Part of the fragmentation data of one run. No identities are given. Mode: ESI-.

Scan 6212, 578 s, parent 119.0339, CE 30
# Peak m/z  Height (%)
61.987  100
79.956  26
83.927  26
93.033  31
94.029  77
113.857  25

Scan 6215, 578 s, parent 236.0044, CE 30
# Peak m/z  Height (%)
59.013  5
61.987  100
142.998  6

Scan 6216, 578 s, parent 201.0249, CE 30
# Peak m/z  Height (%)
59.013  100
157.035  12
201.025  29

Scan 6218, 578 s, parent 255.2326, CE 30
# Peak m/z  Height (%)
61.987  13
62.984  1
154.946  5
155.045  1
172.957  6
173.056  1
194.940  1
236.938  1
255.233  100

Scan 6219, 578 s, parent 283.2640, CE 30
# Peak m/z  Height (%)
59.013  2
201.025  8
283.264  100

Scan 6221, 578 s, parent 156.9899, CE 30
# Peak m/z  Height (%)
59.013  100
61.017  2
112.921  4

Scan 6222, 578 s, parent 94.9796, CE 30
# Peak m/z  Height (%)
76.969  100
94.980  42

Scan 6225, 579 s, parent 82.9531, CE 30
# Peak m/z  Height (%)
55.018  1
66.958  4
82.953  100

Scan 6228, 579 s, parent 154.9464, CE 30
# Peak m/z  Height (%)
58.983  2
59.013  100
154.947  25

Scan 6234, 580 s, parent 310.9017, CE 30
# Peak m/z  Height (%)
232.924  3
274.881  100
292.891  57

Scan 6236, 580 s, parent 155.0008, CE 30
# Peak m/z  Height (%)
59.013  100

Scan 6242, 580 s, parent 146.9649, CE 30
# Peak m/z  Height (%)
61.987  100

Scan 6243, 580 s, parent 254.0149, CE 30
# Peak m/z  Height (%)
61.987  100

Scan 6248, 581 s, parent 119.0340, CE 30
# Peak m/z  Height (%)
61.987  100
79.956  29
85.888  29
94.029  41

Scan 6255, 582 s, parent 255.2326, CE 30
# Peak m/z  Height (%)
61.987  16
62.984  1
154.947  5
172.957  5
194.939  1
255.233  100

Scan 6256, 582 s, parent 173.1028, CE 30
# Peak m/z  Height (%)
71.013  2
142.998  6
154.946  100
155.946  3

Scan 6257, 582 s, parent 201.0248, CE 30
# Peak m/z  Height (%)
59.013  100
157.035  13
159.014  2
201.025  30

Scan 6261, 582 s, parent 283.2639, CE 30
# Peak m/z  Height (%)
59.013  2
201.025  6
283.264  100

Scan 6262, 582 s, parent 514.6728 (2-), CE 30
# Peak m/z  Height (%)
78.958  100
96.969  5
134.046  33
158.925  6
174.979  3
211.001  8
272.957  7
315.023  8
339.078  9
346.055  8
357.089  8
408.012  13
419.045  4
603.324  9
621.334  5
683.290  12
686.142  8
950.387  8

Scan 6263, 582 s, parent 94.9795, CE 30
# Peak m/z  Height (%)
76.969  100
94.980  38

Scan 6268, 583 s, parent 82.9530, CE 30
# Peak m/z  Height (%)
66.958  4
82.953  100

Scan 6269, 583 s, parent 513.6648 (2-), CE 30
# Peak m/z  Height (%)
78.958  100
96.969  6
134.046  36
158.925  6
174.979  3
211.001  7
272.957  7
315.023  7
339.078  9
346.055  8
357.089  8
408.011  12
419.045  4
601.308  10
619.318  5
681.275  14
686.141  8
948.372  6

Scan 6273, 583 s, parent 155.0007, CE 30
# Peak m/z  Height (%)
59.013  100

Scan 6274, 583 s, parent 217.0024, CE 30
# Peak m/z  Height (%)
59.013  100
174.992  48
217.003  39

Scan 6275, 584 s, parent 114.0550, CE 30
# Peak m/z  Height (%)
66.034  2
86.024  1
114.055  100

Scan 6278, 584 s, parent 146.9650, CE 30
# Peak m/z  Height (%)
61.987  100
146.965  3

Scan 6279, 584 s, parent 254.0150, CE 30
# Peak m/z  Height (%)
61.987  100

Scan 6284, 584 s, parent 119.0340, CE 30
# Peak m/z  Height (%)
51.142  33
57.439  29
58.767  31
61.987  87
62.157  32
62.560  29
82.748  30
91.473  35
94.029  100
98.223  36

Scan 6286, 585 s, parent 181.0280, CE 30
# Peak m/z  Height (%)
151.017  100
181.028  35

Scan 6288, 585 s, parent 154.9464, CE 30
# Peak m/z  Height (%)
59.013  100
154.946  21

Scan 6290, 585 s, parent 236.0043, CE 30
# Peak m/z  Height (%)
59.013  2
61.987  100
142.998  6

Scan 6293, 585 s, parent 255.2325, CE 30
# Peak m/z  Height (%)
61.987  26
62.984  1
154.946  4
172.957  4
194.940  1
255.233  100

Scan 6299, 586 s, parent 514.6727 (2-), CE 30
# Peak m/z  Height (%)
78.958  100
96.969  5
134.046  34
158.924  7
174.979  3
211.001  7
272.957  8
315.023  8
339.078  8
346.055  9
357.089  8
408.011  12
419.044  4
603.324  9
621.333  5
683.290  13
686.142  7
950.386  6

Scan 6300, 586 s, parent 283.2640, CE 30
# Peak m/z  Height (%)
59.013  1
201.025  4
283.264  100

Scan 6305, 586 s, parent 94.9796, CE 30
# Peak m/z  Height (%)
76.969  100
94.980  40

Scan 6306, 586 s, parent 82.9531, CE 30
# Peak m/z  Height (%)
55.018  1
66.958  4
82.953  100

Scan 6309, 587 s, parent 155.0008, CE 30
# Peak m/z  Height (%)
58.983  2
59.013  100

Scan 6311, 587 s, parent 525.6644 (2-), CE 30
# Peak m/z  Height (%)
78.958  100
134.046  15
158.924  3
211.001  3
272.957  3
315.023  3
339.078  5
346.055  3
357.089  4
408.011  5
419.045  2
577.083  4
625.308  3
686.142  4
705.274  4
708.124  31
709.126  5
972.369  2

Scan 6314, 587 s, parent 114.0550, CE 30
# Peak m/z  Height (%)
66.034  1
86.024  1
114.055  100

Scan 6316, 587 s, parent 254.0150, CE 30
# Peak m/z  Height (%)
61.987  100

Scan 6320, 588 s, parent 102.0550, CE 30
# Peak m/z  Height (%)
101.988  1
102.055  100
102.120  1
102.124  1

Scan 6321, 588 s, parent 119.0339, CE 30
# Peak m/z  Height (%)
61.030  45
61.987  100
65.009  51
79.956  40
94.029  97

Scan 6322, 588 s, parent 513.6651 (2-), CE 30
# Peak m/z  Height (%)
78.958  100
96.969  6
134.046  33
158.924  7
174.979  3
211.001  7
272.957  8
315.023  10
339.078  9
346.055  8
357.089  8
408.011  12
419.044  4
601.308  11
619.318  5
681.274  14
686.142  9
948.371  6

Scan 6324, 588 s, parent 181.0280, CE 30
# Peak m/z  Height (%)
151.017  100
181.028  34

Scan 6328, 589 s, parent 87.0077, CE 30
# Peak m/z  Height (%)
59.013  5
72.992  8
84.992  1
87.008  100

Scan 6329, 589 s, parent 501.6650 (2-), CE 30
# Peak m/z  Height (%)
78.958  100
96.969  5
134.046  34
158.924  7
175.957  3
211.001  7
272.957  7
315.023  7
339.078  7
346.056  8
357.089  7
408.011  10
419.045  4
577.308  8
595.320  5
657.274  11
686.142  6
924.371  6

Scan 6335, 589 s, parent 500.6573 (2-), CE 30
# Peak m/z  Height (%)
78.958  100
96.969  6
134.046  35
158.925  6
174.979  3
211.001  7
272.957  7
315.023  9
339.078  8
346.056  7
357.089  8
408.011  12
419.044  4
575.293  8
593.303  5
655.259  12
686.142  7
922.355  6

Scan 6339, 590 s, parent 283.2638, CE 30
# Peak m/z  Height (%)
59.013  1
201.025  2
283.264  100

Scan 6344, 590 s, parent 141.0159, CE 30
# Peak m/z  Height (%)
59.013  100

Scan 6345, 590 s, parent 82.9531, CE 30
# Peak m/z  Height (%)
66.958  4
82.953  100

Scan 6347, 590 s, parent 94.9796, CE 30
# Peak m/z  Height (%)
76.969  100
94.980  40

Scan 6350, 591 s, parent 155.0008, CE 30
# Peak m/z  Height (%)
59.013  100

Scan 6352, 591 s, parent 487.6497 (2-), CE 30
# Peak m/z  Height (%)
78.958  100
96.969  5
134.046  35
158.925  6
174.979  3
211.001  7
272.957  7
315.023  8
339.078  7
346.055  8
357.089  7
408.011  10
419.044  3
549.277  7
567.287  4
629.243  10
686.141  6
896.340  6

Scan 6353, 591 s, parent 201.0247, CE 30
# Peak m/z  Height (%)
59.013  100
157.035  12
159.014  3
201.025  31

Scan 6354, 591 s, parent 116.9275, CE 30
# Peak m/z  Height (%)
59.013  1
99.925  10
116.928  100

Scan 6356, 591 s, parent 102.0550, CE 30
# Peak m/z  Height (%)
101.988  2
102.055  100
102.120  1

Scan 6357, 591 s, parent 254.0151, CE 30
# Peak m/z  Height (%)
61.987  100

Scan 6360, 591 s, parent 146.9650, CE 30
# Peak m/z  Height (%)
57.975  3
61.987  100

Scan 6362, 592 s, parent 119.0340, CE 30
# Peak m/z  Height (%)
61.078  50
61.724  48
76.824  49
78.370  49
85.291  46
94.029  100
103.300  52

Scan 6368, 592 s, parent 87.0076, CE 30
# Peak m/z  Height (%)
59.013  4
72.992  7
87.008  100

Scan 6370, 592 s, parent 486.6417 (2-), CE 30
# Peak m/z  Height (%)
78.958  100
96.969  6
134.046  35
158.925  6
174.980  3
211.001  6
272.957  7
315.023  8
339.078  8
346.055  8
357.089  8
408.011  12
419.045  4
547.261  8
565.271  5
627.227  10
686.141  6
894.324  5

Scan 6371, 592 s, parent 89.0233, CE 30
# Peak m/z  Height (%)
71.013  2
74.047  1
86.085  1
87.008  2
89.023  100

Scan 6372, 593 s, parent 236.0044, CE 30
# Peak m/z  Height (%)
59.013  2
61.987  100
142.998  7

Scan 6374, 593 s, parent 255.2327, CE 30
# Peak m/z  Height (%)
61.987  5
154.947  3
172.957  3
236.938  1
255.233  100

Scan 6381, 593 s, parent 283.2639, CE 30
# Peak m/z  Height (%)
59.013  1
201.025  3
283.264  100

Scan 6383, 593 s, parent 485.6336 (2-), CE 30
# Peak m/z  Height (%)
78.958  100
96.969  6
134.046  37
158.925  6
174.979  3
211.001  7
272.957  7
315.023  9
339.078  9
346.056  8
357.089  9
408.012  11
419.045  4
545.246  8
563.256  5
625.212  10
686.142  6
892.309  4

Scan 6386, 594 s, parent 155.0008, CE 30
# Peak m/z  Height (%)
59.013  100

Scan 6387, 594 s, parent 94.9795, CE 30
# Peak m/z  Height (%)
76.969  100
94.980  35

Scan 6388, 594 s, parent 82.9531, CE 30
# Peak m/z  Height (%)
66.958  4
82.953  100

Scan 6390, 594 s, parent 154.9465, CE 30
# Peak m/z  Height (%)
58.983  2
59.013  100
154.947  24

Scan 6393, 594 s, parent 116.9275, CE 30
# Peak m/z  Height (%)
59.013  1
99.925  10
116.928  100

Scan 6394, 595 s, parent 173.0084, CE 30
# Peak m/z  Height (%)
142.998  3
154.946  100

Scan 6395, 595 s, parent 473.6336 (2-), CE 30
# Peak m/z  Height (%)
78.958  100
96.969  5
134.046  36
158.925  7
174.979  3
211.001  7
272.957  8
315.023  9
339.078  7
346.056  7
357.089  7
408.012  11
419.045  3
521.245  8
539.257  5
601.212  11
686.142  5
868.309  4

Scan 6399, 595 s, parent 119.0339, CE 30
# Peak m/z  Height (%)
61.987  100
83.983  34
94.029  57
102.870  35

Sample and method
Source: Mus musculus
MS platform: Thermo Q Exactive HF-X Orbitrap
This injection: genotype: hepatic Pptc7 knockout; treatment: fasting 18 h; material: Liver; extract: acetonitrile/methanol/water 4/4/2; method: HILIC negative mode
Study: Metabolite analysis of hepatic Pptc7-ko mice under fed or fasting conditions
